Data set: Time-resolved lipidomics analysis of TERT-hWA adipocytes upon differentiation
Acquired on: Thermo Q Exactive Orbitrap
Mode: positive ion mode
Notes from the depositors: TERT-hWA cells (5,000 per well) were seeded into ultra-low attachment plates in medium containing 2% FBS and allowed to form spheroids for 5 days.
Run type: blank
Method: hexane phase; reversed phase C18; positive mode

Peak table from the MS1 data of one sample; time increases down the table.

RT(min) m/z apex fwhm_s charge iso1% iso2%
2.47 287.2219 1.3e5 27 - - -
2.47 305.2688 9.8e4 16 - - -
2.47 419.3168 4.6e4 14 - - -
2.47 385.2925 3.9e4 11 - - -
2.47 305.2517 3.5e4 11 - - -
2.47 280.8905 2.9e4 182 - - -
2.47 293.2476 2.8e4 54 - - -
2.47 352.2849 2.4e4 11 - - -
2.47 257.1361 2.0e4 32 - - -
2.51 540.4114 1.6e5 14 - - -
2.51 397.2950 1.5e5 16 - - -
2.51 309.2041 7.6e4 16 - - -
2.51 305.2112 6.8e4 8 - - -
2.51 419.2772 6.3e4 14 - - -
2.51 341.2665 5.3e4 16 - - -
2.51 291.2318 4.2e4 22 - - -
2.51 348.2747 3.2e4 27 - - -
2.51 350.3058 2.4e4 51 - - -
2.51 267.2319 2.2e4 89 - - -
2.51 271.1540 2.1e4 14 - - -
2.51 365.8157 2.0e4 38 - - -
2.56 308.2222 1.2e5 11 - - -
2.56 375.2507 6.5e4 14 - - -
2.56 289.2375 6.4e4 11 - - -
2.56 334.2952 6.3e4 30 - - -
2.56 265.1802 5.3e4 22 - - -
2.56 311.2210 5.0e4 11 - - -
2.56 368.3161 4.9e4 19 - - -
2.56 306.2641 4.5e4 24 - - -
2.56 353.2687 4.3e4 14 - - -
2.56 404.8391 2.9e4 172 - - -
2.56 560.4162 2.7e4 16 - - -
2.56 366.3216 2.1e4 32 - - -
2.56 472.8269 2.1e4 145 - - -
2.60 732.5477 7.9e4 14 - - -
2.60 480.3536 7.7e4 306 1 32 -
2.60 352.2482 4.2e4 24 - - -
2.60 285.2426 4.0e4 46 - - -
2.60 570.4231 2.1e4 11 - - -
2.60 491.3752 2.0e4 27 - - -
